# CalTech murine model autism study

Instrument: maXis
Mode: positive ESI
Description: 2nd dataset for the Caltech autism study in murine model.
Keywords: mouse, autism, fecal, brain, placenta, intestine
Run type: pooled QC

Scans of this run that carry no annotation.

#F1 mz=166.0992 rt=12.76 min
- 166.099 | 100
- 149.109 | 11
- 148.092 | 17
- 125.081 | 33
- 124.086 | 62
- 120.083 | 4
- 84.044 | 7

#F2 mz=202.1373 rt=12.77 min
- 202.139 | 100
- 183.139 | 15
- 183.066 | 11
- 163.073 | 9
- 162.911 | 6
- 159.970 | 9
- 151.988 | 5
- 143.968 | 8
- 133.990 | 10
- 120.059 | 66
- 103.056 | 20
- 82.947 | 21

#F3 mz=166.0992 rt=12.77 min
- 166.099 | 100
- 148.090 | 9
- 141.066 | 11
- 125.075 | 56
- 124.088 | 59
- 121.076 | 14
- 83.063 | 22

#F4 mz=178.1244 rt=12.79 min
- 178.124 | 100
- 171.948 | 5
- 162.063 | 6
- 160.945 | 5
- 135.928 | 10

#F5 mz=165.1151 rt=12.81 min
- 165.115 | 100
- 149.085 | 5
- 148.089 | 12
- 147.089 | 9
- 129.973 | 9
- 125.071 | 14
- 125.046 | 8
- 124.087 | 17
- 123.092 | 8
- 120.089 | 11
- 108.064 | 6
- 107.058 | 13
- 96.926 | 10
- 82.064 | 8
- 80.948 | 17

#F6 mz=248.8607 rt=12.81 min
- 247.241 | 6
- 247.166 | 8
- 208.891 | 9
- 191.033 | 8
- 189.111 | 12
- 179.031 | 12
- 173.066 | 5
- 166.073 | 11
- 165.112 | 10
- 148.091 | 24
- 145.933 | 6
- 132.992 | 9
- 125.089 | 27
- 124.088 | 100
- 82.945 | 16
- 80.951 | 29
- 78.956 | 6

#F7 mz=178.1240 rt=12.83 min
- 178.125 | 100
- 171.944 | 4
- 163.050 | 8
- 119.049 | 19

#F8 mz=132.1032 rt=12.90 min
- 132.103 | 100
- 125.968 | 7
- 121.966 | 24
- 120.026 | 10
- 116.973 | 9
- 106.018 | 14
- 97.013 | 20
- 86.099 | 72

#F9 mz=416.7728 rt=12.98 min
- 415.260 | 30
- 414.333 | 11
- 414.276 | 13
- 359.009 | 19
- 325.209 | 11
- 250.919 | 11
- 248.871 | 14
- 245.077 | 11
- 226.949 | 10
- 222.085 | 12
- 211.977 | 11
- 204.986 | 12
- 198.866 | 14
- 190.905 | 35
- 189.048 | 10
- 188.913 | 13
- 184.892 | 22
- 163.078 | 11
- 161.021 | 12
- 148.936 | 12
- 90.981 | 24
- 80.949 | 100

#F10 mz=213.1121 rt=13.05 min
- 213.114 | 100
- 211.124 | 8
- 196.105 | 6
- 170.194 | 9
- 168.085 | 6
- 162.996 | 5
- 156.084 | 8
- 155.063 | 6
- 153.160 | 6
- 149.946 | 8
- 131.089 | 9
- 130.088 | 71
- 97.101 | 8
- 84.085 | 7
- 83.087 | 8

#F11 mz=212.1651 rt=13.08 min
- 212.166 | 59
- 195.118 | 9
- 171.879 | 4
- 170.194 | 3
- 170.097 | 6
- 168.029 | 3
- 153.169 | 3
- 146.085 | 5
- 132.044 | 6
- 130.088 | 100
- 130.067 | 6
- 114.064 | 7
- 97.100 | 5
- 87.063 | 6
- 83.087 | 11
- 80.948 | 4

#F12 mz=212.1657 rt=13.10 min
- 212.167 | 100
- 195.929 | 6
- 189.004 | 14
- 170.186 | 31
- 170.155 | 6
- 153.168 | 25
- 142.119 | 12
- 135.082 | 11
- 131.090 | 11
- 130.089 | 67
- 113.060 | 12
- 97.104 | 9
- 84.088 | 11

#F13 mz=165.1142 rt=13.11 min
- 165.116 | 100
- 148.083 | 10
- 132.069 | 6
- 125.085 | 17
- 124.088 | 19
- 123.091 | 10
- 122.086 | 9
- 83.061 | 7
- 80.948 | 11

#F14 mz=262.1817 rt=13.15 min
- 262.183 | 100
- 250.896 | 1
- 240.992 | 2
- 223.020 | 3
- 222.993 | 2
- 221.070 | 2
- 216.139 | 2
- 205.046 | 4
- 196.008 | 3
- 179.106 | 3
- 150.068 | 4
- 135.064 | 5
- 134.999 | 2
- 134.117 | 4
- 116.965 | 2
- 92.985 | 3
- 80.948 | 2

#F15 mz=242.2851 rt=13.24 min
- 242.286 | 100
- 240.243 | 6
- 240.222 | 8
- 199.225 | 8
- 199.099 | 4
- 179.986 | 6
- 158.956 | 7
- 136.100 | 7
- 134.052 | 3
- 133.973 | 6
- 133.900 | 7
- 115.981 | 4
- 107.969 | 9
- 100.122 | 6
- 90.976 | 9

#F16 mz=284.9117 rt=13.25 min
- 283.299 | 35
- 283.242 | 10
- 283.200 | 12
- 280.911 | 11
- 261.901 | 19
- 260.950 | 9
- 256.115 | 15
- 243.134 | 12
- 238.117 | 9
- 230.866 | 9
- 229.893 | 13
- 226.112 | 10
- 226.036 | 11
- 216.927 | 47
- 210.886 | 12
- 180.124 | 10
- 158.965 | 19
- 149.059 | 10
- 116.975 | 9
- 87.978 | 10
- 82.948 | 25
- 80.949 | 100

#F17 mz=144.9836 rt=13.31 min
- 144.984 | 96
- 133.959 | 2
- 131.963 | 13
- 129.974 | 3
- 123.964 | 7
- 122.969 | 1
- 121.967 | 100
- 117.979 | 2
- 104.044 | 2
- 88.074 | 3
- 85.041 | 4
- 84.044 | 2

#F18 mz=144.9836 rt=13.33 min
- 144.983 | 87
- 131.963 | 16
- 127.971 | 1
- 123.966 | 8
- 121.967 | 100
- 117.981 | 3
- 116.972 | 1
- 103.955 | 2
- 101.072 | 2

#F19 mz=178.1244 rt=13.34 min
- 178.121 | 100
- 171.950 | 8
- 160.085 | 11
- 145.984 | 7
- 137.928 | 14
- 137.110 | 8
- 135.096 | 10
- 124.088 | 9
- 119.051 | 41

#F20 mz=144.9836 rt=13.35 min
- 144.983 | 69
- 132.968 | 2
- 131.963 | 17
- 123.964 | 7
- 123.875 | 2
- 121.968 | 100
- 117.980 | 4

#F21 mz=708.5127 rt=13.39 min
- 708.511 | 100
- 705.812 | 12
- 705.429 | 16
- 665.463 | 11
- 664.459 | 39
- 663.459 | 66
- 608.395 | 28
- 607.392 | 55
- 552.331 | 15
- 551.329 | 60
- 496.274 | 32
- 495.263 | 71
- 439.207 | 29
- 431.206 | 9
- 383.147 | 27
- 371.175 | 9
- 347.004 | 8
- 327.084 | 12
- 251.058 | 9
- 218.922 | 14
- 190.905 | 8
- 90.977 | 10

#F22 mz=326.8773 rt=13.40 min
- 325.334 | 15
- 325.162 | 15
- 299.005 | 10
- 291.078 | 10
- 286.832 | 14
- 283.149 | 10
- 281.963 | 11
- 281.866 | 11
- 271.196 | 12
- 266.924 | 11
- 261.899 | 22
- 240.876 | 10
- 214.117 | 12
- 210.965 | 10
- 210.884 | 11
- 208.895 | 11
- 202.999 | 11
- 191.019 | 12
- 158.966 | 100
- 107.965 | 12
- 90.978 | 67
- 80.949 | 21

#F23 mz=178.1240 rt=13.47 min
- 178.124 | 100
- 153.926 | 8
- 137.923 | 5
- 121.078 | 7
- 119.050 | 18
- 110.095 | 10
- 101.100 | 10

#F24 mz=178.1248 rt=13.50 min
- 178.124 | 100
- 136.088 | 11
- 133.052 | 7
- 119.050 | 8

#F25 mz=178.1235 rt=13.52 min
- 178.126 | 100
- 119.052 | 19

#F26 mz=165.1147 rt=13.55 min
- 165.116 | 100
- 149.076 | 9
- 148.093 | 14
- 147.094 | 9
- 129.973 | 7
- 124.087 | 22
- 84.065 | 8
- 83.062 | 8
- 80.948 | 6

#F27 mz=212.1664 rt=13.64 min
- 212.168 | 75
- 195.104 | 8
- 172.088 | 16
- 170.187 | 4
- 153.163 | 14
- 153.092 | 9
- 145.049 | 6
- 131.059 | 3
- 130.088 | 100

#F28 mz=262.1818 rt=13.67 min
- 262.182 | 100
- 259.151 | 3
- 245.161 | 3
- 239.993 | 3
- 238.003 | 7
- 230.892 | 4
- 222.978 | 6
- 220.121 | 3
- 218.014 | 3
- 204.112 | 3
- 175.117 | 4
- 165.096 | 3
- 161.098 | 7
- 151.009 | 2
- 145.091 | 4
- 136.048 | 2
- 135.003 | 2
- 119.085 | 3
- 81.890 | 3

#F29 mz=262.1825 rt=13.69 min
- 262.183 | 100
- 245.150 | 2
- 212.900 | 2
- 205.126 | 5
- 203.059 | 2
- 199.146 | 2
- 194.019 | 3
- 176.114 | 3
- 161.097 | 1
- 136.007 | 2
- 133.066 | 3
- 132.056 | 2
- 131.055 | 2
- 123.037 | 2
- 121.966 | 2

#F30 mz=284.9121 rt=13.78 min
- 283.276 | 36
- 283.195 | 24
- 283.160 | 15
- 281.898 | 10
- 279.908 | 17
- 263.890 | 12
- 261.899 | 16
- 260.953 | 13
- 245.871 | 9
- 243.889 | 26
- 242.103 | 13
- 230.889 | 9
- 218.926 | 6
- 216.924 | 100
- 192.892 | 7
- 168.039 | 19
- 158.962 | 11
- 138.907 | 11
- 135.972 | 12
- 103.011 | 12
- 90.974 | 9
- 80.948 | 14

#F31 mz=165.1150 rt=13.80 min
- 165.115 | 100
- 148.078 | 9
- 147.092 | 17
- 125.869 | 6
- 125.082 | 5
- 125.067 | 5
- 124.088 | 46
- 123.090 | 12
- 120.964 | 7
- 119.977 | 14
- 107.065 | 13
- 95.063 | 11
- 83.061 | 8

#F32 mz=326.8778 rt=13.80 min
- 325.167 | 32
- 285.118 | 11
- 281.904 | 10
- 269.934 | 14
- 269.071 | 15
- 267.100 | 13
- 266.179 | 16
- 263.896 | 10
- 261.893 | 10
- 245.878 | 10
- 234.900 | 20
- 213.135 | 12
- 213.080 | 15
- 211.092 | 11
- 190.970 | 12
- 186.225 | 12
- 177.104 | 11
- 175.123 | 14
- 158.962 | 66
- 104.011 | 14
- 90.977 | 100
- 82.947 | 10

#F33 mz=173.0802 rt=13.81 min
- 173.079 | 100
- 167.953 | 7
- 149.943 | 9
- 131.931 | 12
- 87.046 | 15

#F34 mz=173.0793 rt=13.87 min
- 173.080 | 100
- 130.097 | 9
- 128.105 | 9
- 112.077 | 13
- 87.043 | 15

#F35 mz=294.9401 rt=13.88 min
- 293.170 | 9
- 293.132 | 9
- 255.292 | 12
- 254.286 | 12
- 247.986 | 10
- 244.952 | 11
- 227.140 | 17
- 226.953 | 98
- 226.004 | 8
- 214.142 | 15
- 205.121 | 11
- 179.072 | 10
- 177.086 | 9
- 161.023 | 10
- 159.072 | 11
- 158.966 | 36
- 148.086 | 10
- 127.011 | 10
- 107.968 | 15
- 90.979 | 100
- 85.107 | 11
- 80.953 | 9

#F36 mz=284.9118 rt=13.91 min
- 283.279 | 27
- 283.152 | 14
- 283.115 | 6
- 280.911 | 4
- 279.901 | 5
- 263.889 | 5
- 262.897 | 6
- 261.896 | 20
- 259.899 | 9
- 243.888 | 14
- 226.950 | 5
- 218.920 | 10
- 216.924 | 100
- 170.035 | 4
- 168.041 | 5
- 158.967 | 6
- 151.013 | 6
- 148.984 | 5
- 148.935 | 8
- 90.978 | 47
- 82.947 | 22
- 80.949 | 64

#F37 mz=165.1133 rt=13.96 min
- 165.117 | 100
- 154.012 | 11
- 148.097 | 7
- 125.111 | 9
- 124.115 | 7
- 124.089 | 24
- 123.090 | 8
- 119.977 | 17
- 118.964 | 7
- 96.917 | 8
- 83.062 | 8
- 80.950 | 11

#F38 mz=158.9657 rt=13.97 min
- 158.968 | 15
- 140.147 | 3
- 90.977 | 100

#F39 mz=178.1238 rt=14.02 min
- 178.125 | 100
- 162.102 | 5
- 159.968 | 7
- 151.991 | 10
- 149.107 | 5
- 133.983 | 15
- 128.918 | 10
- 124.093 | 12
- 119.050 | 9
- 112.908 | 5
- 109.086 | 5
- 102.087 | 12

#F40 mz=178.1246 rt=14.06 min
- 178.124 | 100
- 153.937 | 7
- 136.051 | 8
- 125.086 | 8
- 119.053 | 18
- 107.965 | 9
- 91.056 | 21

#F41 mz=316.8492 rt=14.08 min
- 315.249 | 15
- 315.185 | 35
- 315.143 | 17
- 269.160 | 15
- 259.092 | 13
- 250.918 | 9
- 216.930 | 14
- 206.894 | 13
- 205.127 | 12
- 196.869 | 9
- 190.977 | 12
- 190.897 | 9
- 173.027 | 17
- 163.001 | 9
- 159.012 | 15
- 158.963 | 9
- 148.938 | 94
- 107.966 | 11
- 90.978 | 25
- 82.941 | 24
- 81.042 | 9
- 80.950 | 100

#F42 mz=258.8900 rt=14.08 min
- 257.129 | 8
- 243.151 | 13
- 216.149 | 11
- 212.200 | 5
- 203.066 | 10
- 191.078 | 7
- 191.029 | 10
- 190.899 | 8
- 190.025 | 9
- 185.964 | 8
- 145.101 | 7
- 120.988 | 7
- 104.012 | 7
- 96.068 | 13
- 90.979 | 100
- 87.975 | 8
- 80.951 | 36

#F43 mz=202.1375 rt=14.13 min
- 202.141 | 67
- 179.991 | 6
- 162.915 | 6
- 142.162 | 11
- 137.970 | 9
- 136.984 | 8
- 135.992 | 9
- 135.002 | 21
- 125.136 | 6
- 123.119 | 14
- 122.050 | 10
- 120.059 | 100
- 114.962 | 14

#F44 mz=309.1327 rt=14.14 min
- 309.132 | 100
- 307.195 | 10
- 307.141 | 12
- 270.289 | 10
- 252.943 | 10
- 242.931 | 12
- 242.842 | 19
- 240.902 | 10
- 202.971 | 15
- 192.917 | 13
- 191.033 | 8
- 190.904 | 12
- 181.089 | 14
- 179.180 | 10
- 158.971 | 9
- 140.902 | 11
- 135.003 | 16
- 121.001 | 10
- 90.977 | 12
- 83.086 | 10
- 82.946 | 9
- 80.949 | 25

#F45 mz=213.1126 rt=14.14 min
- 213.111 | 95
- 170.192 | 39
- 131.930 | 11
- 131.093 | 23
- 131.063 | 12
- 130.087 | 100
- 114.092 | 11
- 97.103 | 13
- 83.089 | 13

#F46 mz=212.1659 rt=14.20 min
- 212.166 | 56
- 172.087 | 5
- 170.192 | 3
- 143.865 | 7
- 131.933 | 3
- 130.088 | 100
- 119.066 | 3
- 97.101 | 6
- 83.089 | 5

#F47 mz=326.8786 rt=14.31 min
- 325.144 | 8
- 325.028 | 13
- 324.320 | 7
- 284.911 | 9
- 281.904 | 12
- 269.070 | 7
- 261.898 | 16
- 258.900 | 6
- 258.817 | 6
- 237.114 | 10
- 216.917 | 7
- 211.956 | 6
- 202.994 | 8
- 186.229 | 7
- 168.184 | 9
- 168.134 | 8
- 158.969 | 64
- 156.881 | 12
- 135.972 | 8
- 132.988 | 10
- 124.090 | 7
- 90.979 | 100

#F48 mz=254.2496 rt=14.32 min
- 254.251 | 100
- 237.110 | 6
- 236.744 | 13
- 235.167 | 8
- 214.123 | 9
- 212.235 | 37
- 204.019 | 6
- 179.109 | 5
- 128.097 | 9

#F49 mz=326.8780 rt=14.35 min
- 325.050 | 8
- 308.308 | 10
- 297.103 | 9
- 284.915 | 18
- 265.185 | 8
- 261.899 | 14
- 251.909 | 8
- 241.163 | 9
- 233.899 | 15
- 203.026 | 9
- 199.987 | 10
- 191.031 | 8
- 190.899 | 14
- 190.017 | 17
- 189.018 | 13
- 158.965 | 100
- 132.988 | 8
- 125.976 | 8
- 112.082 | 8
- 107.966 | 12
- 90.978 | 76
- 80.952 | 13

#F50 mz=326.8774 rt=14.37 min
- 325.346 | 11
- 325.128 | 11
- 286.996 | 13
- 284.914 | 18
- 282.884 | 11
- 280.909 | 11
- 279.913 | 26
- 271.139 | 10
- 261.899 | 36
- 252.906 | 10
- 238.882 | 16
- 233.911 | 12
- 225.119 | 22
- 221.870 | 9
- 220.874 | 12
- 215.898 | 13
- 212.059 | 10
- 179.066 | 10
- 165.979 | 11
- 159.968 | 22
- 158.965 | 93
- 90.978 | 100

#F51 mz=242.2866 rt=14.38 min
- 242.285 | 100
- 230.124 | 3
- 205.991 | 2
- 203.093 | 2
- 201.918 | 2
- 197.192 | 1
- 182.098 | 2
- 171.089 | 3
- 159.965 | 2
- 156.994 | 3
- 107.968 | 11
- 107.043 | 3
- 105.044 | 3
- 90.974 | 2

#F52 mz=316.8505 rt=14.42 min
- 315.235 | 9
- 315.181 | 14
- 315.011 | 6
- 277.113 | 6
- 276.881 | 6
- 274.856 | 10
- 269.866 | 10
- 260.132 | 6
- 243.184 | 10
- 238.837 | 14
- 232.990 | 6
- 232.960 | 7
- 190.963 | 5
- 181.089 | 12
- 176.067 | 8
- 175.034 | 5
- 158.967 | 10
- 148.939 | 37
- 90.977 | 30
- 82.946 | 15
- 80.950 | 100

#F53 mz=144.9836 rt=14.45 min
- 144.983 | 74
- 133.963 | 1
- 131.963 | 13
- 123.965 | 5
- 122.971 | 1
- 121.967 | 100
- 117.961 | 1
- 86.098 | 2

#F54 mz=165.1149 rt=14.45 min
- 165.114 | 100
- 148.091 | 44
- 124.088 | 11
- 123.082 | 15
- 118.965 | 8
- 107.061 | 5
- 96.070 | 13
- 83.064 | 21
- 80.949 | 12

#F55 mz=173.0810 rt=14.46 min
- 173.081 | 100
- 149.942 | 10
- 106.948 | 8
- 87.046 | 8

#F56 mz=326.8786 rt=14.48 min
- 325.333 | 13
- 325.199 | 11
- 325.167 | 8
- 325.132 | 10
- 302.918 | 9
- 281.918 | 11
- 279.904 | 11
- 261.138 | 14
- 259.151 | 10
- 229.894 | 13
- 216.924 | 10
- 206.896 | 9
- 192.072 | 13
- 190.059 | 8
- 158.966 | 93
- 147.010 | 11
- 137.063 | 13
- 135.004 | 23
- 124.089 | 16
- 123.028 | 9
- 116.992 | 11
- 90.978 | 100

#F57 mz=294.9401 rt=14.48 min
- 270.981 | 12
- 263.144 | 15
- 254.284 | 23
- 250.099 | 11
- 235.248 | 9
- 235.127 | 9
- 226.950 | 55
- 224.862 | 9
- 221.114 | 13
- 190.022 | 9
- 176.064 | 10
- 168.038 | 17
- 158.964 | 56
- 142.122 | 9
- 137.125 | 12
- 120.991 | 12
- 115.966 | 10
- 107.970 | 10
- 91.980 | 11
- 90.978 | 100
- 82.947 | 10
- 80.950 | 9

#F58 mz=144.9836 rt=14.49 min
- 144.983 | 69
- 131.964 | 10
- 128.968 | 1
- 123.965 | 5
- 122.967 | 1
- 121.967 | 100
- 119.976 | 1
- 103.959 | 1

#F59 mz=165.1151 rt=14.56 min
- 165.113 | 100
- 148.088 | 17
- 134.089 | 6
- 124.086 | 19
- 119.952 | 8
- 118.969 | 5
- 107.008 | 7
- 80.948 | 10

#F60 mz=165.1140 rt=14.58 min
- 165.115 | 100
- 149.084 | 3
- 148.069 | 2
- 147.093 | 12
- 137.110 | 3
- 125.085 | 7
- 124.088 | 20
- 121.089 | 6
- 83.063 | 6
- 80.940 | 6

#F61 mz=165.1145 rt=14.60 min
- 165.115 | 100
- 149.074 | 6
- 148.092 | 11
- 147.090 | 8
- 145.953 | 7
- 136.066 | 5
- 125.094 | 8
- 124.087 | 30
- 83.062 | 12

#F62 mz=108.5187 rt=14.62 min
- 108.947 | 8
- 108.915 | 10
- 108.082 | 100

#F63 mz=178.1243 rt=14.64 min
- 178.124 | 100
- 136.088 | 2
- 119.051 | 18
- 91.054 | 4
